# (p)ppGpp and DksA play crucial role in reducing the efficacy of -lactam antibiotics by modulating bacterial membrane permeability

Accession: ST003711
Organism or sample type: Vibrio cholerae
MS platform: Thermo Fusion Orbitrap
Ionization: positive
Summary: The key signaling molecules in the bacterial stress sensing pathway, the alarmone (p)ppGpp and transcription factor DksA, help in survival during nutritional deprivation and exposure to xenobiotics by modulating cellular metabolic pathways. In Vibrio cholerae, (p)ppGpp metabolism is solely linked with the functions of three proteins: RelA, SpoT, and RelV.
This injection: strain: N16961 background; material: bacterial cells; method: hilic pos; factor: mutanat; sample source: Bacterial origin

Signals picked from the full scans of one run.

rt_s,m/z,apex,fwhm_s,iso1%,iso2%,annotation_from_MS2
102,775.855,6.3e4,9,-,-,
104,192.159,1.1e5,18,10,-,C9H22NO3+
104,754.926,9.6e4,9,-,-,
104,752.929,8.0e4,11,-,-,
104,756.923,7.3e4,9,-,-,
105,302.305,8.3e5,9,19,1,
107,318.300,2.2e5,11,18,-,
107,311.099,1.4e5,21,12,-,C12H15N4O6+
109,274.274,4.0e6,12,17,1,
109,168.066,9.5e4,12,7,-,C8H10NO3+
114,246.243,7.9e5,14,15,1,C14H32NO2+
114,265.196,6.5e4,9,28,-,
116,737.990,1.6e5,30,5,-,
121,731.999,2.8e5,30,-,-,
121,730.002,1.3e5,30,7,-,
123,709.073,1.5e6,20,8,-,
123,733.996,3.4e5,30,-,-,
123,735.993,2.8e5,30,-,-,
123,721.055,2.1e5,20,6,26,
123,446.054,1.4e5,20,19,65,
123,873.075,1.0e5,18,-,-,
123,605.064,9.7e4,20,46,94,
123,660.064,8.5e4,20,10,65,
123,289.041,7.2e4,20,-,-,
125,713.067,3.4e6,20,8,81,
125,711.070,2.9e6,20,9,-,
125,717.061,1.5e6,20,5,43,
125,393.286,1.3e6,12,24,3,
125,338.050,3.9e5,20,-,-,
125,285.047,3.9e5,20,-,-,
125,707.076,3.4e5,20,8,-,
125,340.047,3.2e5,20,-,-,
125,376.260,2.9e5,7,19,-,C21H34N3O3+
125,552.060,2.6e5,16,-,-,
125,287.044,2.4e5,20,-,-,
125,283.050,2.2e5,20,-,-,
125,554.057,2.2e5,18,47,42,
125,553.059,2.1e5,18,-,-,
125,336.053,1.9e5,20,-,-,
125,551.062,1.8e5,16,-,-,
125,716.061,1.7e5,20,-,-,
125,177.044,1.7e5,20,-,-,
125,179.041,1.6e5,20,-,-,
125,499.057,1.5e5,20,10,76,
125,391.054,1.4e5,20,-,-,
125,342.044,1.4e5,20,-,-,
125,393.051,1.3e5,20,-,-,
125,444.057,1.3e5,20,22,-,
125,497.060,1.2e5,20,13,-,
125,550.063,1.1e5,20,-,-,
125,874.074,1.1e5,16,82,63,
125,454.293,9.4e4,14,25,-,LPE 16:0; C21H44NO7P [M+H]+
125,432.238,8.9e4,12,24,-,
125,872.076,8.8e4,20,-,-,
125,658.067,7.6e4,20,11,-,
125,395.048,6.8e4,18,-,-,
125,415.212,6.5e4,7,24,-,
125,871.078,6.5e4,16,-,-,
127,739.988,7.1e4,30,-,-,
128,452.277,1.7e5,18,20,3,LPE 16:1; C21H42NO7P [M+H]+
128,358.980,6.6e4,66,7,-,
130,486.285,5.9e5,11,29,5,C28H40NO6+
130,262.238,9.4e4,9,19,-,
132,566.428,7.6e5,11,32,6,
132,754.926,1.2e5,7,-,-,
132,752.929,9.4e4,7,-,-,
132,756.923,9.2e4,7,-,-,
132,775.855,6.9e4,7,-,-,
132,583.454,6.9e4,11,31,-,
132,777.852,6.4e4,9,-,-,
132,434.313,6.1e4,7,28,-,
132,758.920,6.0e4,7,-,-,
132,773.858,5.8e4,9,-,-,
134,218.212,1.8e6,11,13,1,
134,716.416,1.0e5,11,45,12,
134,604.384,7.7e4,9,27,-,
134,356.254,6.4e4,16,20,-,
134,231.170,6.2e4,11,-,-,C11H23N2O3+
137,124.039,1.9e6,11,7,-,C6H6NO2+
137,362.759,4.1e5,11,39,-,
137,258.181,8.0e4,16,13,-,C12H24N3O3+
143,358.238,2.9e5,11,22,-,C22H32NO3+
144,136.062,3.7e5,18,7,-,C5H6N5+
144,112.896,2.4e5,50,-,-,
144,364.065,2.1e5,30,14,8,
146,326.110,4.8e5,30,13,1,
151,137.046,3.0e6,19,5,-,
151,175.002,1.3e6,19,6,8,
151,272.100,7.1e4,12,9,-,
151,170.092,6.5e4,18,-,-,Histidine methyl ester; C7H11N3O2 [M+H]+
153,159.028,1.5e5,19,7,-,
153,273.084,6.6e4,16,13,-,
155,311.040,7.4e4,18,13,10,C10H8KN8O2+
158,332.331,6.0e6,9,25,3,C23H42N [M]+
162,504.296,8.7e4,9,33,-,
162,272.186,8.0e4,7,17,7,
164,268.104,4.1e5,21,11,-,
169,304.300,1.4e7,9,22,2,C21H38N [M]+
169,246.206,1.9e5,11,14,-,C13H28NO3+
171,314.064,8.9e5,9,11,7,
